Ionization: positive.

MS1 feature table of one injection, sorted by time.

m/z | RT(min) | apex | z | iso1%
690.679 | 17.75 | 6.5e1 | - | -
434.365 | 17.75 | 5.9e1 | - | -
704.562 | 17.75 | 5.3e1 | - | -
402.287 | 17.75 | 5.2e1 | - | -
341.937 | 17.75 | 4.5e1 | - | -
427.392 | 17.75 | 4.2e1 | - | -
612.180 | 17.75 | 4.2e1 | - | -
530.448 | 17.76 | 1.1e2 | - | -
451.395 | 17.76 | 1.1e2 | - | -
533.467 | 17.76 | 1.0e2 | - | -
660.640 | 17.76 | 1.0e2 | - | -
407.335 | 17.76 | 9.7e1 | - | -
541.445 | 17.76 | 9.7e1 | - | -
411.361 | 17.76 | 9.3e1 | - | -
408.355 | 17.76 | 8.4e1 | - | -
474.382 | 17.76 | 8.1e1 | - | -
380.331 | 17.76 | 8.0e1 | - | -
644.499 | 17.76 | 7.2e1 | - | -
694.492 | 17.76 | 4.8e1 | - | -
776.231 | 17.76 | 3.8e1 | - | -
251.184 | 17.76 | 3.6e1 | - | -
452.399 | 17.77 | 1.1e2 | - | -
546.492 | 17.77 | 1.0e2 | - | -
380.326 | 17.77 | 8.7e1 | - | -
746.578 | 17.77 | 8.0e1 | - | -
547.493 | 17.77 | 7.7e1 | - | -
512.518 | 17.77 | 7.1e1 | - | -
368.300 | 17.77 | 6.7e1 | - | -
659.627 | 17.77 | 5.3e1 | - | -
539.543 | 17.77 | 5.0e1 | - | -
447.359 | 17.77 | 1.1e2 | - | -
466.420 | 17.77 | 1.0e2 | - | -
703.542 | 17.77 | 7.5e1 | - | -
420.338 | 17.77 | 5.0e1 | - | -
543.449 | 17.78 | 1.1e2 | - | -
415.303 | 17.78 | 8.1e1 | - | -
621.614 | 17.78 | 7.9e1 | - | -
471.364 | 17.78 | 7.5e1 | - | -
525.418 | 17.78 | 7.4e1 | - | -
610.190 | 17.78 | 7.3e1 | - | -
195.123 | 17.78 | 4.5e1 | - | -
352.306 | 17.78 | 4.2e1 | - | -
528.544 | 17.78 | 3.7e1 | - | -
504.833 | 17.79 | 7.9e1 | - | -
422.366 | 17.79 | 7.1e1 | - | -
500.409 | 17.79 | 6.1e1 | - | -
672.629 | 17.80 | 7.3e1 | - | -
686.637 | 17.81 | 1.1e2 | - | -
678.610 | 17.81 | 6.3e1 | - | -
104.010 | 17.82 | 1.0e2 | - | -
275.884 | 17.82 | 9.8e1 | - | -
495.807 | 17.82 | 6.8e1 | - | -
326.881 | 17.83 | 8.6e1 | - | -
137.971 | 17.83 | 8.4e1 | - | -
253.839 | 17.85 | 5.2e1 | - | -
127.969 | 17.85 | 3.6e1 | - | -
110.521 | 17.86 | 8.6e1 | - | -
241.884 | 17.87 | 1.0e2 | - | -
130.010 | 17.87 | 9.5e1 | - | -
163.994 | 17.87 | 6.9e1 | - | -
330.876 | 17.87 | 6.1e1 | - | -
282.906 | 17.87 | 4.0e1 | - | -
420.786 | 17.87 | 3.5e1 | - | -
156.974 | 17.88 | 9.5e1 | - | -
139.993 | 17.88 | 5.9e1 | - | -
404.793 | 17.88 | 5.5e1 | - | -
129.958 | 17.88 | 4.8e1 | - | -
143.045 | 17.88 | 3.5e1 | - | -
247.946 | 17.89 | 5.8e1 | - | -
200.999 | 17.89 | 5.2e1 | - | -
291.858 | 17.89 | 5.2e1 | - | -
138.996 | 17.89 | 5.2e1 | - | -
126.965 | 17.89 | 4.9e1 | - | -
109.022 | 17.89 | 4.1e1 | - | -
314.886 | 17.90 | 3.6e1 | - | -
246.939 | 17.90 | 3.5e1 | - | -
171.993 | 17.91 | 1.1e2 | - | -
494.809 | 17.91 | 6.9e1 | - | -
102.015 | 17.91 | 5.2e1 | - | -
279.866 | 17.91 | 4.1e1 | - | -
525.712 | 17.91 | 3.8e1 | - | -
416.782 | 17.91 | 3.5e1 | - | -
488.714 | 17.91 | 3.1e1 | - | -
169.980 | 17.92 | 1.1e2 | - | -
153.000 | 17.92 | 5.9e1 | - | -
521.723 | 17.92 | 3.9e1 | - | -
187.965 | 17.92 | 3.0e1 | - | -
147.970 | 17.93 | 1.1e2 | - | -
373.797 | 17.94 | 3.2e1 | - | -
286.888 | 17.94 | 4.5e1 | - | -
184.982 | 17.95 | 9.3e1 | - | -
263.868 | 17.95 | 8.1e1 | - | -
275.890 | 17.96 | 9.1e1 | - | -
276.895 | 17.96 | 6.6e1 | - | -
525.719 | 17.96 | 3.6e1 | - | -
187.960 | 17.96 | 3.1e1 | - | -
271.893 | 17.97 | 5.1e1 | - | -
112.966 | 17.97 | 5.0e1 | - | -
597.650 | 17.97 | 4.0e1 | - | -
129.961 | 17.97 | 3.9e1 | - | -
195.998 | 17.97 | 3.0e1 | - | -
296.878 | 17.98 | 4.2e1 | - | -
131.973 | 17.98 | 3.9e1 | - | -
449.796 | 17.98 | 3.2e1 | - | -
259.893 | 17.99 | 1.0e2 | - | -
481.725 | 17.99 | 4.5e1 | - | -
115.968 | 17.99 | 6.5e1 | - | -
200.995 | 17.99 | 5.2e1 | - | -
180.993 | 17.99 | 5.2e1 | - | -
298.893 | 17.99 | 3.6e1 | - | -
117.939 | 17.99 | 3.5e1 | - | -
300.899 | 18.01 | 7.6e1 | - | -
276.899 | 18.01 | 6.2e1 | - | -
361.797 | 18.01 | 4.4e1 | - | -
318.794 | 18.02 | 6.4e1 | - | -
453.778 | 18.02 | 5.8e1 | - | -
256.893 | 18.02 | 5.2e1 | - | -
125.962 | 18.02 | 3.9e1 | - | -
275.887 | 18.03 | 7.1e1 | - | -
480.718 | 18.03 | 6.2e1 | - | -
509.717 | 18.03 | 5.0e1 | - | -
125.966 | 18.03 | 4.6e1 | - | -
285.896 | 18.05 | 6.2e1 | - | -
143.962 | 18.07 | 7.2e1 | - | -
481.718 | 18.08 | 3.0e1 | - | -
140.960 | 18.09 | 4.8e1 | - | -
172.960 | 18.09 | 3.1e1 | - | -
112.962 | 18.10 | 4.4e1 | - | -
139.966 | 18.10 | 1.1e2 | - | -
276.894 | 18.11 | 5.2e1 | - | -
480.720 | 18.11 | 4.5e1 | - | -
156.969 | 18.12 | 3.9e1 | - | -
153.951 | 18.13 | 4.4e1 | - | -
158.004 | 18.14 | 6.1e1 | - | -
318.799 | 18.14 | 3.6e1 | - | -
363.792 | 18.15 | 7.4e1 | - | -
408.793 | 18.17 | 6.1e1 | - | -
276.897 | 18.23 | 3.3e1 | - | -
145.930 | 18.25 | 3.4e1 | - | -
139.964 | 18.29 | 6.3e1 | - | -
145.956 | 18.29 | 3.4e1 | - | -
263.869 | 18.31 | 4.1e1 | - | -
149.958 | 18.31 | 3.7e1 | - | -
182.983 | 18.34 | 8.1e1 | - | -
263.865 | 18.34 | 3.5e1 | - | -
149.955 | 18.35 | 3.6e1 | - | -
114.969 | 18.36 | 4.3e1 | - | -
159.966 | 18.38 | 5.7e1 | - | -
142.965 | 18.41 | 6.5e1 | - | -
182.979 | 18.44 | 6.5e1 | - | -
159.967 | 18.51 | 4.2e1 | - | -
117.936 | 18.51 | 3.7e1 | - | -
145.931 | 18.54 | 4.8e1 | - | -
258.886 | 18.56 | 4.4e1 | - | -
159.966 | 18.60 | 4.0e1 | - | -
142.963 | 18.65 | 4.2e1 | - | -
263.865 | 18.66 | 3.0e1 | - | -
246.864 | 18.68 | 3.9e1 | - | -
139.967 | 18.70 | 3.8e1 | - | -
258.883 | 18.71 | 3.5e1 | - | -
186.963 | 18.72 | 3.9e1 | - | -
158.004 | 18.73 | 3.4e1 | - | -
145.938 | 18.76 | 5.7e1 | - | -
246.864 | 18.76 | 3.1e1 | - | -
159.965 | 18.80 | 3.5e1 | - | -
146.939 | 18.81 | 5.8e1 | - | -
143.961 | 18.82 | 7.4e1 | - | -
186.956 | 18.90 | 3.1e1 | - | -
163.942 | 18.92 | 3.9e1 | - | -
139.967 | 18.92 | 3.7e1 | - | -
186.959 | 18.95 | 3.9e1 | - | -
139.966 | 18.98 | 3.2e1 | - | -
145.932 | 19.10 | 7.3e1 | - | -
143.960 | 19.13 | 6.3e1 | - | -
128.953 | 19.14 | 5.5e1 | 1 | 15
186.957 | 19.21 | 3.6e1 | - | -
142.963 | 19.23 | 3.0e1 | - | -
146.939 | 19.31 | 5.3e1 | - | -
145.937 | 19.37 | 7.1e1 | - | -
186.962 | 19.39 | 3.8e1 | - | -
